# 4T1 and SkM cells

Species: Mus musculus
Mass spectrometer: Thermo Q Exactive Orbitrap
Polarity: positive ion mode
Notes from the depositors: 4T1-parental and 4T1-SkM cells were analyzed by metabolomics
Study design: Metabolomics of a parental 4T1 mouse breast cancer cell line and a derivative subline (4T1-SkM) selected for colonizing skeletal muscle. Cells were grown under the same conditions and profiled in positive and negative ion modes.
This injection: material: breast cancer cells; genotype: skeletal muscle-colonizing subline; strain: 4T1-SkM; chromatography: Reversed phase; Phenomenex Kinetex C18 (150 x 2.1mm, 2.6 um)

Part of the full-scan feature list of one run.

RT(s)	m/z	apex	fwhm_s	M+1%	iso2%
101	606.783	2.9e5	1	-	-
101	606.532	2.9e5	1	-	-
101	417.907	2.7e5	1	-	-
101	197.152	2.6e5	1	-	-
101	281.150	2.2e5	1	-	-
101	808.709	1.3e5	1	-	-
101	261.181	9.8e4	2	-	-
102	266.160	3.6e5	1	-	-
102	215.655	1.9e5	1	-	-
102	344.182	1.2e5	1	-	-
102	358.198	5.9e4	1	-	-
102	280.163	5.4e4	3	-	-
102	100.112	4.3e4	3	-	-
102	208.647	4.2e4	2	-	-
102	706.227	4.7e5	1	-	-
102	823.597	4.1e5	1	-	-
102	823.765	2.9e5	1	-	-
102	84.057	1.5e5	2	-	-
102	305.207	8.9e4	2	-	-
102	160.097	8.8e4	2	-	-
102	617.697	8.0e4	1	-	-
102	142.087	7.8e4	2	-	-
102	300.192	7.7e4	1	-	-
102	75.100	3.1e4	5	-	-
103	248.186	3.6e5	1	-	-
103	326.208	1.8e5	3	-	-
103	157.084	1.5e5	1	-	-
103	305.157	1.2e5	1	-	-
103	166.087	1.1e5	4	-	-
103	332.218	3.6e4	1	-	-
103	239.149	2.9e5	1	-	-
103	201.148	1.7e5	2	-	-
103	270.192	9.1e4	2	-	-
103	222.663	6.2e4	1	-	-
103	400.735	5.9e4	1	-	-
103	316.187	5.3e4	3	-	-
103	357.213	3.9e4	2	-	-
103	319.223	3.6e5	2	-	-
103	150.128	2.0e5	5	-	-
103	267.134	2.0e5	2	-	-
